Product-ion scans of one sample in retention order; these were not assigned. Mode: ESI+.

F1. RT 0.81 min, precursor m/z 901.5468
m/z       Abund
===================
69.0704   4
473.1924  4
499.2121  25
500.2112  4
501.2352  4
517.2228  22
518.2282  5
527.2072  5
529.2229  24
530.2266  5
535.2343  6
545.2177  100
546.2207  20
555.2017  8
563.2274  5
573.2123  27
574.2153  6
605.2384  13

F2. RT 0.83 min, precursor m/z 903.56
m/z       Abund
===================
69.0705   6
499.2127  16
500.2171  26
501.2285  8
517.2230  15
518.2269  22
519.2332  8
529.2225  16
530.2266  25
531.2347  14
545.2182  55
546.2216  100
547.2241  30
556.2053  8
573.2127  15
574.2161  28
575.2171  9
606.2418  12

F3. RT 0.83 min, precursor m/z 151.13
m/z       Abund
===================
61.0113   100
67.9354   5
68.9433   6
69.9345   11
70.9424   6
72.9376   16
90.9481   8
102.9302  8
105.9173  7
108.0167  6
109.0151  19
120.9406  40
128.9711  17
132.1018  6
135.9276  22
138.9510  17
146.9817  21
151.1311  23

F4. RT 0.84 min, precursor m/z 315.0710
m/z       Abund
===================
85.0288   24
133.0283  16
167.0338  100
177.0182  49
179.0340  21
181.0130  42
183.0286  20
191.0337  46
194.0209  28
195.0286  48
205.0495  38
207.0286  47
215.0341  17
219.0287  59
221.0442  17
231.0286  22
233.0442  34
249.0393  46

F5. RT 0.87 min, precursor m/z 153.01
m/z       Abund
===================
61.0113   18
63.0071   14
71.9298   10
72.9376   11
79.0217   53
101.0136  43
109.0110  62
110.0190  7
111.9685  8
114.0030  12
118.0162  12
122.9422  9
123.0083  100
130.9664  11
137.9285  7
141.0160  17
148.9769  15
150.9509  8

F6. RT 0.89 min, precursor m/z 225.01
m/z       Abund
===================
55.9351   9
61.0113   28
62.0191   100
64.0149   8
71.9299   15
72.9376   9
90.9480   11
118.9250  10
134.9561  6
137.0117  21
146.9958  12
150.9508  8
155.0222  9
165.0065  73
166.0074  7
178.9457  6
179.9548  6
183.0172  11

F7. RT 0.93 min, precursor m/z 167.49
m/z       Abund
===================
61.0113   24
62.0190   6
62.9905   20
71.9298   11
72.9376   10
78.0139   35
79.0217   57
89.9403   8
90.9481   16
114.9863  9
116.9093  18
123.9915  7
134.9197  100
134.9560  14
150.9510  16
152.9302  33
152.9661  7
157.0108  40

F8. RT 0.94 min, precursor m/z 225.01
m/z       Abund
===================
55.9351   10
61.0113   25
62.0191   100
64.0149   10
71.9298   18
72.9376   8
90.9480   12
118.9251  9
134.9563  6
136.9357  6
137.0117  28
146.9959  14
150.9510  7
155.0221  11
165.0066  92
166.0076  10
178.9451  5
183.0172  15

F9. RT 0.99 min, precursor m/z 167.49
m/z       Abund
===================
61.0113   25
62.9905   14
71.9298   10
72.9376   10
78.0139   29
79.0217   52
89.9403   7
90.9481   17
114.9859  7
116.9094  18
134.9197  100
134.9559  11
139.0000  8
141.0159  9
143.9668  7
150.9509  17
152.9302  28
157.0108  47

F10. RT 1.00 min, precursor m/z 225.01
m/z       Abund
===================
55.9352   9
61.0113   21
62.0191   99
63.0224   5
64.0149   8
71.9299   16
72.9376   8
90.9480   11
118.9250  10
134.9562  5
137.0116  31
146.9959  14
150.9510  7
155.0221  13
165.0066  100
166.0076  12
179.9541  6
183.0172  14

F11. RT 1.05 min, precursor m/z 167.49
m/z       Abund
===================
61.0113   24
62.9906   11
71.9298   10
72.9375   9
78.0138   22
79.0217   51
89.9402   6
90.9479   14
114.9862  7
116.9093  16
134.9197  100
134.9558  8
138.9999  8
141.0162  9
143.9665  8
150.9508  11
152.9302  31
157.0108  52

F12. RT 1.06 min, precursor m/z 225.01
m/z       Abund
===================
55.9351   10
61.0113   18
62.0191   89
64.0150   8
71.9298   14
72.9377   9
90.9481   12
105.9171  6
118.9252  6
134.9562  6
137.0117  32
146.9959  14
150.9512  5
155.0222  12
165.0066  100
166.0076  13
178.9453  5
183.0172  15

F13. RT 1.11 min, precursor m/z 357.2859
m/z       Abund
===================
96.0811   15
113.1073  5
114.0915  100
131.1178  33
209.1646  24
226.1908  9
227.1752  100
228.1789  7
244.2017  58
245.2053  5
322.2484  12
339.2753  14
340.2588  32
341.2625  5
357.2856  51

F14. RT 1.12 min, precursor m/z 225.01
m/z       Abund
===================
55.9350   12
61.0113   15
62.0191   91
64.0149   9
64.0555   6
71.9298   13
72.9377   7
90.9482   10
118.9247  8
119.0013  5
134.9562  5
137.0116  29
146.9961  14
150.9510  6
155.0224  11
165.0065  100
166.0071  11
183.0172  15

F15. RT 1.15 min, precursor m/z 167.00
m/z       Abund
===================
61.0113   26
62.9906   11
71.9298   10
72.9377   9
78.0139   20
79.0217   56
88.9530   8
90.9479   19
116.9093  16
120.0809  7
134.9197  100
139.0003  13
141.0157  11
142.9667  32
143.9669  11
150.9509  10
152.9303  31
157.0108  81

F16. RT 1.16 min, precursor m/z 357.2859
m/z       Abund
===================
96.0811   16
113.1075  5
114.0915  97
131.1179  33
209.1646  30
226.1909  8
227.1752  100
228.1783  6
244.2016  61
322.2487  10
339.2754  10
340.2584  37
357.2858  53

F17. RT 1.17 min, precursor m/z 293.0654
m/z       Abund
===================
85.0289   41
159.0440  77
187.0389  73
191.0338  27
193.0495  43
195.0289  32
204.0415  25
205.0492  30
215.0338  65
216.0411  24
219.0650  100
221.0443  84
232.0363  22
233.0441  30
247.0600  83
263.0549  43
275.0549  42
293.0653  27

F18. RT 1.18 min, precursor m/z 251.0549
m/z       Abund
===================
119.0494  6
145.0286  5
147.0441  13
149.0599  5
162.0308  4
163.0387  3
173.0234  8
175.0391  21
177.0547  35
190.0261  6
191.0339  28
192.0403  3
205.0497  100
206.0534  9
218.0207  3
219.0289  35
233.0445  70
234.0480  6

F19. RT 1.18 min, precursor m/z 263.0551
m/z       Abund
===================
147.0441  23
161.0598  8
175.0390  34
180.0052  8
189.0546  14
192.0418  8
193.0496  10
195.0289  100
202.0259  11
203.0339  8
207.0652  14
217.0496  28
220.0365  10
227.0338  12
230.0210  18
235.0602  18
245.0445  39
263.0551  12

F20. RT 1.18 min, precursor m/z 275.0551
m/z       Abund
===================
131.0493  20
159.0441  100
176.0470  17
179.0340  19
187.0391  82
191.0704  24
204.0418  31
205.0496  48
215.0340  41
216.0415  21
219.0653  80
229.0496  22
232.0368  25
233.0443  49
247.0602  50
257.0445  19
260.0316  27
275.0551  45

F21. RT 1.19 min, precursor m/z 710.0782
m/z       Abund
===================
221.0452  16
266.9600  11
279.9671  10
280.9750  8
281.9828  15
287.9721  11
303.9671  11
307.9618  13
315.9674  11
321.9778  96
322.9854  100
333.9779  37
334.9853  51
339.9888  10
363.9881  7
381.9982  8
400.0089  16
418.0205  55

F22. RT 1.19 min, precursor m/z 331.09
m/z       Abund
===================
85.0291   38
177.0186  34
178.0222  45
181.0502  78
182.0534  100
191.0345  34
192.0377  69
194.0539  34
196.0327  48
198.0484  47
206.0534  74
210.0483  44
220.0691  69
222.0484  76
234.0483  84
246.0487  40
248.0642  61
264.0589  52

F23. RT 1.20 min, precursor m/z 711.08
m/z       Abund
===================
221.0441  11
266.9584  9
279.9651  7
280.9731  7
281.9813  9
282.9890  8
307.9611  11
321.9765  48
322.9839  100
323.9871  12
333.9761  18
334.9839  50
352.9951  7
364.9943  7
400.0078  7
401.0141  8
418.0190  28
419.0219  8

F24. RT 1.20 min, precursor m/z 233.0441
m/z       Abund
===================
145.0284  4
149.0596  4
162.0309  13
173.0231  8
176.0470  3
177.0544  29
190.0258  23
205.0492  100
206.0526  8
218.0207  11
233.0441  59

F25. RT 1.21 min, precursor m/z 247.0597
m/z       Abund
===================
131.0491  24
159.0439  99
160.0473  7
176.0465  19
177.0541  12
186.9276  12
187.0388  100
188.0423  8
191.0699  25
204.0415  39
205.0487  21
215.0336  65
216.0376  7
219.0648  92
220.0682  8
229.0497  13
232.0363  34
247.0598  67

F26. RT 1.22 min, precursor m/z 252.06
m/z       Abund
===================
119.0491  8
147.0437  13
149.0595  5
162.0307  5
173.0229  8
175.0387  20
176.0422  5
177.0543  34
178.0577  9
190.0255  6
191.0334  26
192.0379  8
205.0492  100
206.0527  28
219.0284  35
220.0319  9
233.0440  65
234.0474  21

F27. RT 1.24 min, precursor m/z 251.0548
m/z       Abund
===================
119.0491  7
145.0280  4
147.0439  13
149.0596  5
163.0391  3
173.0232  8
175.0388  19
177.0544  34
190.0256  6
191.0337  26
205.0493  100
206.0530  9
219.0285  34
220.0329  3
233.0442  68
234.0471  5

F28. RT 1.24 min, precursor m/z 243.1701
m/z       Abund
===================
85.0652   40
113.0599  33
114.0915  100
115.0950  5
131.1178  15

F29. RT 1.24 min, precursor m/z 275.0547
m/z       Abund
===================
131.0491  22
159.0439  100
176.0464  18
179.0332  18
187.0388  99
191.0700  30
204.0414  36
205.0493  63
215.0338  45
216.0411  27
219.0650  90
229.0495  24
232.0362  37
233.0440  60
247.0601  56
257.0439  16
260.0312  91
275.0546  70

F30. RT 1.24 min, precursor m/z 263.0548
m/z       Abund
===================
79.0216   11
147.0438  20
161.0597  8
175.0388  36
180.0048  8
189.0546  12
192.0412  8
195.0286  100
202.0257  8
203.0336  8
207.0649  15
217.0495  26
220.0371  10
227.0340  14
230.0206  18
235.0600  17
245.0441  42
263.0550  12

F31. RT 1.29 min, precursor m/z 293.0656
m/z       Abund
===================
85.0288   41
159.0439  80
187.0388  89
193.0502  46
195.0282  41
204.0419  26
205.0494  37
215.0341  70
216.0409  27
217.0495  25
219.0648  100
221.0443  91
233.0446  21
243.0290  19
247.0601  92
263.0543  56
275.0544  48
293.0647  22

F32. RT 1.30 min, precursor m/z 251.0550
m/z       Abund
===================
119.0491  6
147.0434  10
149.0596  3
175.0389  19
177.0544  29
190.0258  7
191.0335  21
205.0493  100
206.0532  7
219.0284  27
233.0441  64
234.0474  6

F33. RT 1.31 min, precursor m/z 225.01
m/z       Abund
===================
55.9351   13
61.0112   10
62.0191   95
64.0147   6
71.9298   17
72.9374   8
90.9481   10
118.9248  7
134.9561  6
137.0116  31
146.9958  15
150.9513  6
155.0224  12
155.9740  8
165.0065  100
166.0073  10
178.9454  6
183.0172  15

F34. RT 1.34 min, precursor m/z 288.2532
m/z       Abund
===================
62.0607   14
69.0704   8
85.0652   5
102.0916  100
128.1072  4
184.1694  4
202.1799  20
288.2530  37

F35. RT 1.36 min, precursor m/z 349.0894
m/z       Abund
===================
179.0929  4
185.0415  100
187.0364  23
349.0907  7

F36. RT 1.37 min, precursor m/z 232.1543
m/z       Abund
===================
55.0549   6
69.0704   5
96.0811   6
101.0600  5
114.0914  100
115.0750  4
115.0947  5
132.1019  18
214.1435  27

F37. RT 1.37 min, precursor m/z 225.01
m/z       Abund
===================
55.9350   9
61.0113   13
62.0191   98
64.0148   7
71.9297   14
72.9377   7
87.9068   6
90.9480   13
118.9251  10
134.9561  6
137.0115  28
146.9958  14
155.0222  12
155.9745  8
165.0065  100
166.0081  12
177.9558  5
183.0168  15

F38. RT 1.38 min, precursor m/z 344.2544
m/z       Abund
===================
89.0600   10
96.0809   5
114.0914  100
131.1178  18
133.0857  3
214.1434  3
227.1752  36
228.1590  13
244.2017  12
326.2436  17
327.2254  9

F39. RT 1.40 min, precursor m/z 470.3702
m/z       Abund
===================
96.0811   21
113.1076  8
114.0914  100
131.1177  19
209.1646  45
226.1910  20
227.1750  88
228.1590  14
228.1788  6
244.2017  44
322.2484  38
339.2748  14
340.2584  43
357.2854  53
435.3320  6
452.3590  20
453.3435  27
470.3695  52

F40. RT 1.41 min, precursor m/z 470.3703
m/z       Abund
===================
96.0811   23
114.0914  100
131.1179  20
209.1646  45
226.1911  19
227.1751  80
228.1585  12
228.1785  16
244.2016  40
322.2484  31
339.2747  11
340.2582  34
341.2646  11
357.2857  39
358.2887  16
452.3594  15
453.3445  18
470.3697  33

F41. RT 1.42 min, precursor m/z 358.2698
m/z       Abund
===================
96.0811   11
114.0914  100
115.0950  3
131.1180  6
132.1018  10
209.1647  11
227.1751  39
228.1592  61
229.1623  4
245.1856  28
322.2470  4
340.2598  11
341.2424  13
358.2698  18

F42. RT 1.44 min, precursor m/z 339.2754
m/z       Abund
===================
69.0705   1
96.0810   12
97.0649   1
113.1074  4
114.0914  28
131.1181  3
209.1651  9
226.1915  4
227.1750  14
322.2501  1
339.2750  100

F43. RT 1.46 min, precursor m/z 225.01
m/z       Abund
===================
55.9350   8
61.0114   12
62.0191   79
63.0224   5
64.0147   7
71.9298   15
72.9374   5
90.9479   10
118.9251  9
134.9558  7
137.0116  31
146.9961  12
155.0222  10
155.9743  6
165.0064  100
166.0073  12
177.9552  5
183.0165  12

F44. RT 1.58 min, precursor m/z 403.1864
m/z       Abund
===================
70.0658   19
176.0709  17
226.0493  8
230.0789  6
240.0648  100
241.0699  6
260.0923  6
262.1075  10
269.1287  9
272.0903  45
298.1087  6
309.1223  20
325.1545  9
335.1392  41
341.1498  35
353.1482  38
371.1594  35
403.1851  9

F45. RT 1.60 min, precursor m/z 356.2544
m/z       Abund
===================
85.0651   12
96.0810   7
113.0597  8
114.0914  100
131.1176  10
190.1223  5
208.1327  17
227.1747  14
228.1587  3
244.2021  4

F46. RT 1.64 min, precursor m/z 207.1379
m/z       Abund
===================
63.9721   7
67.0548   14
85.0652   9
93.0702   8
95.0859   100
105.0701  11
107.0857  19
119.0856  27
121.1012  17
123.0805  80
123.1168  9
147.0802  6
147.1167  17
149.0960  54
161.1323  24
165.1273  15
189.1274  26
207.1378  28

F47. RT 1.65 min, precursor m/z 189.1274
m/z       Abund
===================
69.0341   7
105.0700  9
119.0857  20
131.0857  7
133.1013  9
143.0847  3
144.9468  8
145.1009  5
147.0803  17
147.1167  22
156.0932  13
159.1167  5
160.0883  4
161.0959  7
161.1324  20
171.1168  31
174.1040  19
189.1272  100

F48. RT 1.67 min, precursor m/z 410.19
m/z       Abund
===================
63.9828   5
90.9866   4
95.0859   11
144.1568  6
187.0396  6
327.7434  7
410.1858  100

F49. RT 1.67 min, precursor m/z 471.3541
m/z       Abund
===================
96.0811   21
113.1076  7
114.0915  100
132.1017  14
209.1645  43
226.1913  7
227.1752  59
228.1591  83
245.1858  57
322.2488  31
340.2592  33
341.2417  40
342.2469  7
358.2697  65
359.2722  10
453.3437  39
454.3315  15
471.3535  54

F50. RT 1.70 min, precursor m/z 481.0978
m/z       Abund
===================
63.8969   11
153.0180  100
154.0208  5
159.0440  3
175.0384  5
191.0336  11
195.0285  11
197.0442  14
205.0499  7
207.0647  4
209.0446  6
219.0646  9
221.0443  4
233.0440  18
235.0595  6
245.0440  9
247.0595  9
263.0546  14

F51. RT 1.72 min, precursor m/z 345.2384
m/z       Abund
===================
55.0549   3
69.0705   3
96.0809   7
114.0914  100
115.0756  4
115.0948  4
132.1018  17
227.1755  9
228.1590  59
229.1629  3
245.1854  16
327.2267  26

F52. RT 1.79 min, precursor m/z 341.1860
m/z       Abund
===================
81.0702   3
93.0701   3
95.0858   3
110.0966  8
112.1121  2
122.0965  47
123.0997  2
136.1120  3
137.1199  12
138.1277  5
140.1068  16
204.0655  2
214.0859  8
216.1016  5
232.0959  3
261.1224  3
323.1756  2
341.1857  100

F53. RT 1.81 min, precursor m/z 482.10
m/z       Abund
===================
64.0894   7
85.0289   4
153.0180  100
154.0212  11
181.0493  7
221.0445  3
233.0450  4
247.0596  4
275.0550  3

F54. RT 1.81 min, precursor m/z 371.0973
m/z       Abund
===================
85.0288   52
103.0393  25
133.0284  20
177.0179  43
181.0491  65
191.0338  42
197.0445  40
205.0495  74
209.0443  38
219.0647  40
221.0443  36
233.0443  100
243.0284  32
247.0597  73
251.0550  20
260.0318  20
263.0548  25
275.0548  67

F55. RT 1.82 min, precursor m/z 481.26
m/z       Abund
===================
64.0849   6
64.0887   3
85.0287   3
153.0181  70
154.0215  3
181.0489  6
209.0446  3
221.0444  2
233.0443  3
247.0600  4
275.0552  3
481.2616  100

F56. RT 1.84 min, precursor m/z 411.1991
m/z       Abund
===================
92.9394   2
144.0632  2
223.2264  2
268.7202  3
411.1984  100

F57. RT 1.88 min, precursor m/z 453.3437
m/z       Abund
===================
69.0703   5
96.0811   37
113.1076  18
114.0915  100
115.0947  4
132.1019  4
208.1805  4
209.1647  82
210.1682  8
226.1911  23
227.1752  18
228.1590  28
322.2486  32
323.2549  4
339.2741  6
340.2589  10
435.3328  8
453.3433  34

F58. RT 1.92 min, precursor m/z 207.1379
m/z       Abund
===================
81.0703   6
85.0288   100
107.0852  7
109.1013  16
119.0856  7
121.1013  14
123.0805  5
123.1168  82
124.1203  5
125.0595  12
145.1012  4
147.0804  6
147.1166  11
149.0959  25
151.0752  6
184.9689  18
189.1273  16
207.1376  29

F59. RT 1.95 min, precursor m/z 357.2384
m/z       Abund
===================
85.0652   26
96.0810   11
113.0598  15
114.0914  100
115.0944  4
132.1016  9
190.1222  5
207.1490  4
208.1329  20
227.1752  6
228.1590  24
245.1858  10

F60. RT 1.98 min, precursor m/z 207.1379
m/z       Abund
===================
67.0548   16
85.0288   8
95.0858   75
105.0698  9
107.0856  24
119.0855  33
121.1012  22
123.0803  77
123.1170  20
147.1168  29
149.0234  16
149.0958  100
161.1322  33
165.1275  16
174.9849  18
184.9689  66
189.1274  31
207.1374  60

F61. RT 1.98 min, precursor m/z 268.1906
m/z       Abund
===================
58.0656   5
59.0497   5
69.0705   5
70.0654   7
76.8946   4
79.0215   5
81.0702   5
98.0966   78
107.0492  6
112.1121  6
114.0909  5
116.1071  21
135.0800  23
156.1380  70
174.1486  100
220.8843  4
250.1797  73
268.1901  50

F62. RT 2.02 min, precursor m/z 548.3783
m/z       Abund
===================
89.0602   13
133.0855  3
149.1621  1
165.8381  1
181.8010  1
230.2289  1
250.1156  1
375.8625  1
548.3778  100

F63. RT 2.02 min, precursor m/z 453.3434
m/z       Abund
===================
96.0811   12
100.1124  72
113.1074  6
114.0915  28
128.0708  5
139.0862  7
182.1540  13
209.1647  100
210.1489  81
211.1519  7
226.1910  32
227.1756  9
228.1590  17
322.2484  13
326.2805  15
336.2286  16
435.3333  18
453.3431  55

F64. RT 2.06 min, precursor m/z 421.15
m/z       Abund
===================
79.0547   4
96.0811   68
230.0809  6
240.0652  19
240.1026  4
252.0651  38
266.0807  80
267.0847  10
298.1068  21
307.1442  5
335.1387  98
336.1419  16
367.1646  72
368.1687  8
371.1161  17
389.1258  100
390.1302  13
421.1518  15

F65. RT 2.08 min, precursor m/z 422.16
m/z       Abund
===================
79.0549   5
96.0811   89
240.0658  17
240.1021  4
252.0649  46
253.0678  5
266.0804  93
267.0839  20
298.1079  21
325.1201  4
335.1388  100
336.1425  37
367.1643  63
368.1674  27
371.1138  7
389.1262  75
390.1287  42
391.1233  39

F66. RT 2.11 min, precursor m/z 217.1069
m/z       Abund
===================
55.0549   9
83.0496   17
83.0859   3
85.0653   4
87.0444   5
89.0237   4
89.0601   9
101.0600  15
111.0442  65
112.0476  3
127.0754  8
129.0546  8
155.0701  100
156.0735  6
157.0109  5
173.0807  40
217.1068  21

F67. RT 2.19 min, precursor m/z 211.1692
m/z       Abund
===================
69.0704   17
81.0703   18
83.0495   14
95.0858   34
107.0857  19
109.0648  15
109.1013  100
119.0854  19
121.1013  11
123.0806  13
123.1167  9
133.1010  18
135.1167  76
137.0960  20
151.1117  12
151.1479  18
175.1477  17
193.1585  12

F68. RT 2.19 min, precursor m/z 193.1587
m/z       Abund
===================
69.0703   11
81.0702   19
83.0497   16
83.0857   14
93.0702   12
95.0858   38
107.0858  30
109.0652  15
109.1013  59
119.0856  45
121.1012  25
123.0804  29
133.1011  29
135.1167  97
137.0959  34
149.1325  19
175.1479  41
193.1584  100

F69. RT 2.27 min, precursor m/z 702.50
m/z       Abund
===================
64.2014   1
702.4967  100

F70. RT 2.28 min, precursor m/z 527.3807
m/z       Abund
===================
96.0811   5
113.1077  3
114.0915  100
115.0948  3
132.1019  3
169.1334  3
209.1647  8
227.1752  9
228.1593  40
245.1857  10
322.2492  5
340.2597  6
341.2427  19
358.2700  7
454.3276  3

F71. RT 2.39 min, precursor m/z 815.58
m/z       Abund
===================
64.0054   3
64.0092   3
197.0215  1
815.5813  100

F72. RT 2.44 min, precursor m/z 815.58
m/z       Abund
===================
71.9845   1
130.8324  1
133.0701  1
142.0495  1
490.5372  1
815.5804  100

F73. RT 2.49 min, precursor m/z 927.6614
m/z       Abund
===================
927.6608  100

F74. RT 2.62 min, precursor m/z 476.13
m/z       Abund
===================
119.0492  10
147.0438  100
148.0471  13
181.0491  6

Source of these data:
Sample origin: Euphorbiaceae
Acquired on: Q-Exactive Plus
Preparation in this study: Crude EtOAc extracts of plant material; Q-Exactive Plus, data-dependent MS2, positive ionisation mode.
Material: plant crude extract
Setting: New Caledonia
Method: Q-Exactive Plus, ddMS2, positive mode
Extract: ethyl acetate
Study: New Caledonian Euphorbiaceae part1
Accession: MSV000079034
